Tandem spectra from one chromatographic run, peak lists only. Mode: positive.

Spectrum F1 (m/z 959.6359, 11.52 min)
ProductMz	I(rel)
157.1238	2
200.1247	3
203.1269	2
389.2473	2
475.2902	2
591.3600	2
649.4023	2
707.4432	2
737.5040	2
765.4894	3
936.6341	2
957.6601	4
959.6396	100

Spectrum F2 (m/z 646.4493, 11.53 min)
ProductMz	I(rel)
621.4152	59
632.4343	64
632.7659	100

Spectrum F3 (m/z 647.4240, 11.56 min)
ProductMz	I(rel)
647.4230	100
647.6803	9
647.7551	84

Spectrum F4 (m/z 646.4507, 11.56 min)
ProductMz	I(rel)
505.3346	100
643.4981	100

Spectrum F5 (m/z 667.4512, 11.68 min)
ProductMz	I(rel)
409.2709	3
447.2922	2
651.4314	3
651.7614	2
667.4488	100

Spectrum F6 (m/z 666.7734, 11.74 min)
ProductMz	I(rel)
351.2267	5
380.2582	5
389.2506	6
409.2617	5
438.7908	6
447.3000	6
452.2827	5
505.3375	5
533.3348	4
621.4199	4
646.9262	4
651.4385	7
652.0974	8
664.4374	5
666.7706	100

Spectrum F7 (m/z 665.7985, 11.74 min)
ProductMz	I(rel)
157.1261	64
244.1639	69
409.2676	77
417.2520	64
438.2841	69
467.3076	100
467.8098	70
651.4300	61
651.7693	78
652.1010	84

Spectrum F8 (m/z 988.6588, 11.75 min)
ProductMz	I(rel)
649.4055	4
986.6854	4
988.6628	100

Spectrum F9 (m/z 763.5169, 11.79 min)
ProductMz	I(rel)
98.0731	2
101.0711	100
102.0732	7
120.9656	5
164.0094	19
184.0739	4
439.2285	3
599.5052	8
600.5096	3
621.4854	14
622.4873	5
623.4933	2
639.4960	2
663.4692	1
719.4665	9
720.4653	4
760.4832	2
763.5081	7

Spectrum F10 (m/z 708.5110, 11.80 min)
ProductMz	I(rel)
439.2032	9
440.2080	4
495.2664	58
496.2710	20
497.2707	3
551.3298	92
552.3340	34
553.3341	7
607.3931	100
608.3970	47
609.3956	8
663.4551	99
664.4586	47
665.4610	9
666.4729	2
687.4683	2
705.8030	2
708.5037	4

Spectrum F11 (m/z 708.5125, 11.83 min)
ProductMz	I(rel)
383.1403	2
439.2062	9
440.2072	3
495.2671	71
496.2708	25
497.2741	4
551.3294	86
552.3331	32
553.3370	6
607.3908	100
608.3947	52
609.3974	5
663.4545	88
664.4586	43
665.4589	9
687.4656	2
691.4146	2
708.5074	3

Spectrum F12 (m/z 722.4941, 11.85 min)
ProductMz	I(rel)
439.2042	1
495.2673	11
496.2707	4
551.3300	13
552.3337	5
607.3925	16
608.3961	6
609.3988	1
663.4551	11
664.4596	6
665.4593	1
685.4370	100
686.4406	26
687.4518	1
703.4474	1

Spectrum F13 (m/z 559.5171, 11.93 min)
ProductMz	I(rel)
310.3068	2
559.5182	100

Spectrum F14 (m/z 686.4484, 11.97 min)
ProductMz	I(rel)
447.2878	2
621.4182	3
670.7820	3
671.1127	5
686.4510	100

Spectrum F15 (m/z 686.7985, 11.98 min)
ProductMz	I(rel)
99.0808	2
371.2386	2
409.2667	2
447.2903	2
505.3330	2
671.1164	4
679.4544	2
686.8002	100

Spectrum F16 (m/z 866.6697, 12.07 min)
ProductMz	I(rel)
802.5261	1
866.6700	100

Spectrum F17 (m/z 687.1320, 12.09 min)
ProductMz	I(rel)
380.2553	2
679.4690	3
685.4333	22
687.1349	100

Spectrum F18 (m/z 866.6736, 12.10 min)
ProductMz	I(rel)
802.5298	1
866.6715	100

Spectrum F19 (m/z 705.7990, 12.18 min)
ProductMz	I(rel)
551.3334	4
663.4538	5
690.1297	4
690.4695	5
705.8008	100

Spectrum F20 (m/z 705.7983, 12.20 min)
ProductMz	I(rel)
423.2690	5
561.4958	5
562.4894	4
607.3911	4
663.4658	5
690.1312	6
690.4809	4
705.7983	100

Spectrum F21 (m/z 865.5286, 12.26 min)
ProductMz	I(rel)
533.2565	24
534.2571	17
535.2618	3
592.2700	28
593.2776	73
594.2796	31
595.2841	7
802.5452	2
865.5289	100

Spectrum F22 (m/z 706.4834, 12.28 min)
ProductMz	I(rel)
690.4737	5
706.4821	100

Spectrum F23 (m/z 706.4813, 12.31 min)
ProductMz	I(rel)
467.3086	7
706.4805	100

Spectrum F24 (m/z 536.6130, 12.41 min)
ProductMz	I(rel)
282.2772	13
536.6156	100

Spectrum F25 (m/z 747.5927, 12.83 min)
ProductMz	I(rel)
351.2162	57
352.2160	13
353.2216	3
725.8326	2
744.1610	8
744.4948	11
744.8197	9
745.1754	7
745.4976	4
747.5908	100

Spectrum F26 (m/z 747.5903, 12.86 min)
ProductMz	I(rel)
148.9943	2
351.2155	55
352.2198	11
353.2144	2
744.1655	6
744.4941	3
744.8204	4
745.5012	3
747.5910	100

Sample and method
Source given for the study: food metagenome
Mass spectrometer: maXis
This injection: material: mung bean; setting: food; food type: Mung_beans_fat_not_added_in_cooking; method: C18 RP-UHPLC, positive mode, Bruker maXis Impact; extract: ethanol
Study: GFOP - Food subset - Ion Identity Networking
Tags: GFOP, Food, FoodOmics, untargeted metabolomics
